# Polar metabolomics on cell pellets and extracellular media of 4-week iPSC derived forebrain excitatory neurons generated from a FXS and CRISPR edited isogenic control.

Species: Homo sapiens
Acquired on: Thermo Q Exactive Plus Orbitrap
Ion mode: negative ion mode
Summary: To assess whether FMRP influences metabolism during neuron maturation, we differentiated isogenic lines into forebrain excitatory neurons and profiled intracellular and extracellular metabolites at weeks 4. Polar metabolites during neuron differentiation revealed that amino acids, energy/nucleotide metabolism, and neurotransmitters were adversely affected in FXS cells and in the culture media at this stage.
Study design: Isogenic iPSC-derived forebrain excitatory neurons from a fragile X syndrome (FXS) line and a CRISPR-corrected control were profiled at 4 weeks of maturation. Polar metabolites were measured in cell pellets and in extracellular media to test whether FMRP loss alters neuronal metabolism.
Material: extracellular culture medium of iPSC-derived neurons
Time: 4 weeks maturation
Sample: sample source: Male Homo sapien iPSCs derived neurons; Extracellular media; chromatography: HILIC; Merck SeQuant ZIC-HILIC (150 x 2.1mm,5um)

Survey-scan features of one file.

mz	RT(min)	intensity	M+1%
146.024	5.06	1.2e5	-
288.986	5.06	9.4e4	-
173.957	5.06	9.3e4	-
151.039	5.06	8.9e4	-
80.010	5.06	8.4e4	-
251.071	5.06	4.6e5	-
154.946	5.08	3.1e5	-
187.041	5.08	1.4e5	-
270.976	5.08	1.2e5	-
72.992	5.08	9.5e4	-
315.034	5.08	9.0e4	-
220.084	5.08	8.4e4	-
90.026	5.11	5.0e5	-
89.026	5.11	1.0e5	-
220.008	5.13	2.1e5	-
117.019	5.16	2.2e5	-
76.987	5.16	1.9e5	-
249.049	5.16	1.4e5	-
162.959	5.16	1.2e5	-
109.003	5.16	1.1e5	-
207.077	5.18	1.3e5	-
235.953	5.20	2.6e5	-
190.050	5.20	2.1e5	-
104.042	5.20	1.7e5	-
144.045	5.20	1.5e5	-
215.064	5.20	1.4e5	-
130.040	5.23	7.3e5	-
73.028	5.23	6.9e5	-
313.931	5.23	1.6e5	-
130.081	5.25	1.8e5	-
219.077	5.25	1.6e5	-
130.091	5.25	1.3e5	-
136.051	5.28	7.8e5	-
122.071	5.28	1.9e5	-
117.019	5.28	1.8e5	-
209.949	5.28	1.2e5	-
182.046	5.28	1.1e5	-
97.003	5.28	9.6e4	-
322.069	5.28	5.7e5	7
299.066	5.30	1.6e5	-
489.035	5.30	1.1e5	-
519.155	5.30	9.2e4	-
213.186	5.30	9.0e4	-
411.057	5.30	7.9e5	16
130.082	5.32	1.8e5	-
419.043	5.32	1.2e5	-
140.071	5.32	9.1e4	-
76.003	5.35	3.4e5	-
117.019	5.35	2.1e5	-
152.082	5.35	1.4e5	-
215.010	5.35	1.0e5	-
153.030	5.35	8.9e4	-
513.147	5.35	1.4e5	-
654.197	5.35	9.7e4	23
80.964	5.37	4.8e5	-
436.167	5.37	9.9e4	-
79.955	5.39	8.1e5	-
79.953	5.39	2.0e5	-
267.100	5.39	1.3e5	-
237.050	5.39	9.4e4	-
237.118	5.42	7.0e5	-
435.176	5.42	4.4e5	-
237.207	5.44	6.7e5	-
111.019	5.44	6.1e5	-
237.055	5.44	4.7e5	-
155.009	5.44	1.8e5	-
126.055	5.44	1.1e5	-
117.019	5.46	1.9e5	-
275.048	5.47	1.0e5	-
237.129	5.49	4.8e5	-
267.073	5.49	2.9e5	-
93.970	5.49	2.5e5	-
97.044	5.49	1.4e5	-
90.026	5.49	9.0e4	-
299.092	5.51	6.5e5	-
136.005	5.51	2.0e5	-
253.087	5.53	4.5e5	-
130.094	5.53	4.2e5	-
713.292	5.53	3.8e5	-
128.071	5.53	3.5e5	-
269.082	5.53	3.2e5	-
473.176	5.53	2.5e5	-
81.950	5.53	1.2e5	-
130.093	5.56	7.7e5	-
128.038	5.56	6.3e5	-
130.134	5.56	4.9e5	-
97.045	5.56	2.2e5	-
475.219	5.56	2.0e5	-
479.182	5.56	1.4e5	-
93.970	5.58	3.3e5	-
240.084	5.58	2.1e5	-
241.091	5.59	2.1e5	-
112.050	5.61	4.7e5	-
137.103	5.61	4.5e5	-
240.098	5.61	3.7e5	-
228.089	5.61	3.5e5	-
237.129	5.61	3.3e5	-
224.094	5.61	2.4e5	-
229.084	5.61	2.3e5	-
237.144	5.61	1.7e5	-
80.964	5.63	6.1e5	-
238.107	5.63	1.3e5	-
83.012	5.63	8.8e4	-
237.206	5.68	4.5e5	-
225.089	5.68	3.5e5	-
164.082	5.68	3.2e5	-
156.056	5.68	2.7e5	-
223.073	5.68	2.4e5	-
243.100	5.68	2.4e5	-
255.100	5.68	2.2e5	-
226.073	5.68	2.2e5	-
227.105	5.68	2.0e5	-
224.094	5.68	1.8e5	-
251.105	5.68	1.6e5	-
222.078	5.68	1.6e5	-
264.100	5.68	1.1e5	-
297.244	5.68	8.4e4	-
202.073	5.70	5.5e5	-
213.089	5.70	5.2e5	-
210.078	5.70	4.9e5	-
190.073	5.70	4.4e5	-
184.062	5.70	4.4e5	-
188.057	5.70	4.0e5	-
114.018	5.70	3.9e5	-
201.078	5.70	3.6e5	-
191.093	5.70	3.4e5	-
196.062	5.70	3.3e5	-
152.046	5.70	3.2e5	-
211.073	5.70	3.2e5	-
174.078	5.70	3.1e5	-
135.030	5.70	3.0e5	-
119.060	5.70	3.0e5	-
158.071	5.70	2.9e5	-
151.050	5.70	2.9e5	-
110.043	5.70	2.9e5	-
174.067	5.70	2.9e5	-
160.062	5.70	2.7e5	-
135.067	5.70	2.6e5	-
89.013	5.70	2.6e5	-
158.035	5.70	2.5e5	-
122.071	5.70	2.2e5	-
199.073	5.70	2.2e5	-
151.061	5.70	2.0e5	-
182.046	5.70	1.9e5	-
188.093	5.70	1.9e5	-
252.100	5.70	1.8e5	-
117.045	5.70	1.6e5	-
241.085	5.70	1.6e5	-
201.089	5.70	1.4e5	-
232.084	5.70	1.4e5	-
244.084	5.70	1.3e5	-
269.116	5.70	1.3e5	-
253.121	5.70	1.1e5	-
153.030	5.70	1.0e5	-
234.100	5.70	9.4e4	-
226.110	5.70	9.3e4	-
254.105	5.70	8.8e4	-
266.116	5.70	8.5e4	-
142.065	5.75	2.3e5	-
335.069	5.75	1.0e5	-
117.020	5.75	9.1e4	-
116.049	5.77	6.6e5	10
458.201	5.77	2.6e5	-
126.019	5.77	2.4e5	-
513.147	5.77	2.2e5	22
204.079	5.77	1.9e5	-
212.075	5.77	1.2e5	-
159.092	5.77	1.1e5	-
735.271	5.77	9.7e4	-
414.101	5.77	9.5e4	-
186.055	5.77	8.7e4	-
144.029	5.79	2.5e5	-
468.203	5.79	1.4e5	-
757.253	5.79	1.4e5	-
154.057	5.79	1.2e5	-
419.043	5.80	2.1e5	-
176.002	5.82	5.6e5	-
158.060	5.82	4.1e5	-
448.180	5.82	2.3e5	-
281.249	5.82	1.6e5	-
525.120	5.82	1.3e5	29
723.246	5.82	1.3e5	-
407.173	5.82	1.1e5	-
264.063	5.82	1.0e5	-
463.164	5.82	6.3e5	-
144.045	5.84	3.7e5	-
187.116	5.84	2.3e5	-
416.098	5.84	1.3e5	-
124.990	5.84	1.2e5	-
352.065	5.84	9.2e4	-
139.006	5.84	8.5e4	-
489.035	5.85	2.6e5	23
429.155	5.86	2.8e5	26
231.107	5.86	1.9e5	-
464.167	5.86	1.4e5	-
468.129	5.86	1.2e5	-
689.236	5.86	1.0e5	50
162.055	5.86	9.2e4	-
130.040	5.89	7.6e5	-
116.034	5.89	2.3e5	-
